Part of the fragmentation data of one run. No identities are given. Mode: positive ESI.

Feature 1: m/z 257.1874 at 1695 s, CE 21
>33%: 203.086,257.188
8-33%: 124.120,189.882,194.020,200.986,236.982

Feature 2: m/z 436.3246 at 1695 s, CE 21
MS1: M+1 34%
>33%: 63.951,137.817,173.828,190.917,195.857,266.239,267.811,300.897,398.720

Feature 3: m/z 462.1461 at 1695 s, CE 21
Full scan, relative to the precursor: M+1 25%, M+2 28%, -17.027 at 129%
>33%: 70.913,93.902,110.126,177.877,324.389

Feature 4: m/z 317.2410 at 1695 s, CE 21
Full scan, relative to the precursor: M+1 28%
>33%: 102.128,203.085
8-33%: 52.037,91.112,92.106,164.083,202.156,206.003

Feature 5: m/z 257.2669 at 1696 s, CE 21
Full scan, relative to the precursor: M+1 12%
>33%: 257.267
8-33%: 203.085
<8%: 77.062,152.948,215.074,252.109

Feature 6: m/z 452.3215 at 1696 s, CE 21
>33%: 53.076,80.902,87.068,193.104,197.846,198.036,296.939,305.322,390.151,452.323

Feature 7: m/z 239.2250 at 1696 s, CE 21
>33%: 102.128,115.868,121.925

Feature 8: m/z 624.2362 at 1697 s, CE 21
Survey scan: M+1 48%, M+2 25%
>33%: 203.085,295.101,624.234
8-33%: 108.954,158.964,221.085,239.094,265.757,334.811,354.768

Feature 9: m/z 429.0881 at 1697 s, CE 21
>33%: 149.044,359.028,429.088
8-33%: 53.965,107.937,115.037,206.030,245.273,251.118,341.019

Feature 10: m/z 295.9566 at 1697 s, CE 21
>33%: 90.977,203.085,207.186
8-33%: 102.007,104.039,125.107,130.142,249.881,295.957

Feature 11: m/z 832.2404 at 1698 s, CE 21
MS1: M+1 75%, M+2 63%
>33%: 203.085,299.062,355.069,356.072
8-33%: 239.093,281.053,300.063,306.969,594.504,678.781

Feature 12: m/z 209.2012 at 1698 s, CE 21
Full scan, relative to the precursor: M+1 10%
>33%: 209.201
<8%: 70.083,78.027,98.116,128.948,149.024,202.078

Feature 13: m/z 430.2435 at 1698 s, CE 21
>33%: 158.964,202.078,360.029,430.244
8-33%: 52.990,77.018,98.984,188.075,401.111

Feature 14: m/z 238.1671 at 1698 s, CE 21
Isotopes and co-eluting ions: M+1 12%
>33%: 202.078,238.167
8-33%: 131.086,132.089,203.086
<8%: 55.033,66.038,117.000,160.196

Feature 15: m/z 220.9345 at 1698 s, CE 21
>33%: 90.977,202.077
8-33%: 71.052,149.905

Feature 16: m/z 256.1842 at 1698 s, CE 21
>33%: 256.184
8-33%: 194.009,202.077
<8%: 67.059,99.887,173.067,236.241

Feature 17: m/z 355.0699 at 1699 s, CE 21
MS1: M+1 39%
>33%: 202.078,355.069
8-33%: 73.047,85.055,285.010,290.930

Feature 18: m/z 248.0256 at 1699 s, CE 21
>33%: 202.078,248.025
8-33%: 88.043,139.823,174.973

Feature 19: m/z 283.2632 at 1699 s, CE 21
>33%: 202.078,283.263
8-33%: 101.904,183.795

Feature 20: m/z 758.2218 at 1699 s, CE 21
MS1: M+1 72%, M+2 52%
>33%: 299.062,758.221
8-33%: 202.078,239.095,341.018,355.070,359.029,415.036,429.090,503.107

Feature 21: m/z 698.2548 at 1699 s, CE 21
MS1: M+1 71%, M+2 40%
>33%: 202.077,295.103,698.253
8-33%: 149.045,211.177,221.084,225.043,239.095,293.233,634.822

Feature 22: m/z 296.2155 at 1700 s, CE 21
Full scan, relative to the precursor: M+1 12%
>33%: 207.185,296.215
8-33%: 90.977,125.107,202.078
<8%: 60.038,77.957,129.074

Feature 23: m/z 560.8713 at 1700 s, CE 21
>33%: 158.964,202.078
8-33%: 77.007,108.038,203.083,246.757,557.388,558.421

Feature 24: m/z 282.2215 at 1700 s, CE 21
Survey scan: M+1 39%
>33%: 202.078,282.221
8-33%: 264.294

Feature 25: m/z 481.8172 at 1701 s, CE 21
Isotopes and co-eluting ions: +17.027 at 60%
>33%: 74.259,126.153,153.569,171.243,276.527,288.108,428.038

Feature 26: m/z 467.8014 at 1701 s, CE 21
>33%: 71.056,83.998,86.078,266.876,408.789,446.340

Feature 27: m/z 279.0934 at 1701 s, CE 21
>33%: 149.023,167.034,279.094
8-33%: 223.075
<8%: 74.973

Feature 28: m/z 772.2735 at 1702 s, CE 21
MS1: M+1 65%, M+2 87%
>33%: 115.843,131.008,207.034,254.129,295.104,333.093,359.709,406.745,565.951,772.271

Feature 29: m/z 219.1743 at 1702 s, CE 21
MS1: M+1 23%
>33%: 219.174
<8%: 83.013,124.948,210.070

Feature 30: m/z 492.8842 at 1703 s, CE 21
>33%: 102.128
8-33%: 158.964
<8%: 81.067,158.010,342.959,492.885

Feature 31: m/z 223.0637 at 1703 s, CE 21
>33%: 223.064
8-33%: 90.067,116.951,149.024,207.032

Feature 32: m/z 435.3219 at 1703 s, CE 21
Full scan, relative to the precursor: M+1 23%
>33%: 111.995,189.961,228.885,238.930

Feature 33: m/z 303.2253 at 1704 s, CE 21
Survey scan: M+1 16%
>33%: 57.942,102.128,118.870,216.174

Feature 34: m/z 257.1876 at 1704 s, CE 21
>33%: 203.086,257.188
8-33%: 55.037,200.089

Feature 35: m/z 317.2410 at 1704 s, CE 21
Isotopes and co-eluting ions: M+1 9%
>33%: 102.128
8-33%: 96.989,199.949,248.166,255.026,299.162

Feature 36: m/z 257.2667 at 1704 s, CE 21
>33%: 257.267
8-33%: 203.085
<8%: 251.916

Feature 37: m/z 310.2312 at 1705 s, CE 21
>33%: 310.231
8-33%: 103.908,125.108,181.139,207.185

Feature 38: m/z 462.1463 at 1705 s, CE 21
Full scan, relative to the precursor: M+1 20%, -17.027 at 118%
>33%: 69.029,76.887,159.934,426.913

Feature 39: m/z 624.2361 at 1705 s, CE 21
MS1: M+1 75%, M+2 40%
>33%: 103.933,221.085,239.095,624.239

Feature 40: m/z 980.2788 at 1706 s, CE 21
>33%: 303.682,329.400,382.350,980.282

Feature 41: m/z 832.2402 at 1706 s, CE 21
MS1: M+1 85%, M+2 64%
>33%: 355.070,832.240
8-33%: 221.084,239.095,281.051,299.063
<8%: 244.018,307.089,393.742

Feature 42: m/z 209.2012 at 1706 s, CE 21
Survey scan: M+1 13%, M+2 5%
>33%: 209.201
<8%: 112.866,181.159

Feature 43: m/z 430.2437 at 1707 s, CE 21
>33%: 158.964,203.085
8-33%: 51.039,76.900,114.115,167.975,236.019,311.801,360.027,430.244

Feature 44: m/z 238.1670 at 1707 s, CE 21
>33%: 238.167
8-33%: 65.068,131.085,132.089

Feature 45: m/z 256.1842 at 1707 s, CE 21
>33%: 256.184
8-33%: 194.009
<8%: 157.859,175.204,194.214,235.137

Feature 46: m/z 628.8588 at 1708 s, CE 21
>33%: 203.085
8-33%: 158.964,174.110,174.126,175.221,189.215,223.740,477.357,492.884

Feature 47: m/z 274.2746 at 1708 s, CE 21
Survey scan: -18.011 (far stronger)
>33%: 274.274
8-33%: 55.055,113.943,119.915,172.874,229.754

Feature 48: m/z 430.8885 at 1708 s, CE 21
>33%: 158.964,203.085
8-33%: 74.978,82.927,98.984,149.905,158.924,163.088,286.056,355.125

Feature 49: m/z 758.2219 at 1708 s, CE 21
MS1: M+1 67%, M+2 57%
>33%: 299.062,758.221
8-33%: 281.052,355.070,359.028,415.036,429.089,503.108
<8%: 149.045,239.095

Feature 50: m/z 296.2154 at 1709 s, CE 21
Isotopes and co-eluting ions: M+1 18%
>33%: 125.107,207.186,296.215
8-33%: 90.977
<8%: 100.066,225.940,263.837

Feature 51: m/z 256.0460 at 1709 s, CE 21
>33%: 194.009,256.046
<8%: 125.107,144.041

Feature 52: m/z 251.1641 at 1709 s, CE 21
>33%: 203.085,251.164
8-33%: 94.887,167.978,179.153,198.838,223.076

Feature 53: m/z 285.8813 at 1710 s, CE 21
>33%: 203.085
8-33%: 61.768,70.872,75.404,82.441,86.499,87.303,92.346,99.190,254.197

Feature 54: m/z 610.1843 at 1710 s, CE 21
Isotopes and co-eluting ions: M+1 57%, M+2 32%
>33%: 355.070,610.182
8-33%: 122.129,151.004,239.095,281.051,285.009,289.127,299.061
<8%: 79.031

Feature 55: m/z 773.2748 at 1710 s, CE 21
>33%: 203.085
8-33%: 116.094,146.076,198.765,280.797,323.168,618.053,773.280

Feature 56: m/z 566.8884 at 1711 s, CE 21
>33%: 202.078
8-33%: 88.886,138.817,196.899,423.048

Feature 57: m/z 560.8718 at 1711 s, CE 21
>33%: 202.077
8-33%: 107.904,158.963,193.984,203.085,273.849,291.769,304.258,410.010,494.844

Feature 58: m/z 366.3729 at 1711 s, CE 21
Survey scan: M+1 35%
>33%: 202.078,366.374
8-33%: 120.122,274.976,284.294,347.814

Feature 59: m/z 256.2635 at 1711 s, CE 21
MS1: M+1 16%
>33%: 256.263
8-33%: 194.009
<8%: 70.075,202.078,203.085,244.884

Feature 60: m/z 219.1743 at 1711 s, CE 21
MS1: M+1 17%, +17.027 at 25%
>33%: 219.174
8-33%: 73.956,202.078
<8%: 56.986,156.020,190.895

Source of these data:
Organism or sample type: Homo sapiens; human cytomegalovirus
Instrument: Thermo Orbitrap Exploris 240
Preparation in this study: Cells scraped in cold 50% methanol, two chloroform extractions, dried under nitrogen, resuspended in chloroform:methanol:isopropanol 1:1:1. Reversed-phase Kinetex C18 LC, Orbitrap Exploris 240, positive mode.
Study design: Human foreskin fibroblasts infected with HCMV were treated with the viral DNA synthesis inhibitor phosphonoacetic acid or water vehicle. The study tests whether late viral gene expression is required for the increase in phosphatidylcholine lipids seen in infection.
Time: 72 hours post infection
Treatment: HCMV infection with vehicle (water)
Method: positive mode, reversed phase C18
Strain: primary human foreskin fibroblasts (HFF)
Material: cultured primary fibroblast cells
Dataset: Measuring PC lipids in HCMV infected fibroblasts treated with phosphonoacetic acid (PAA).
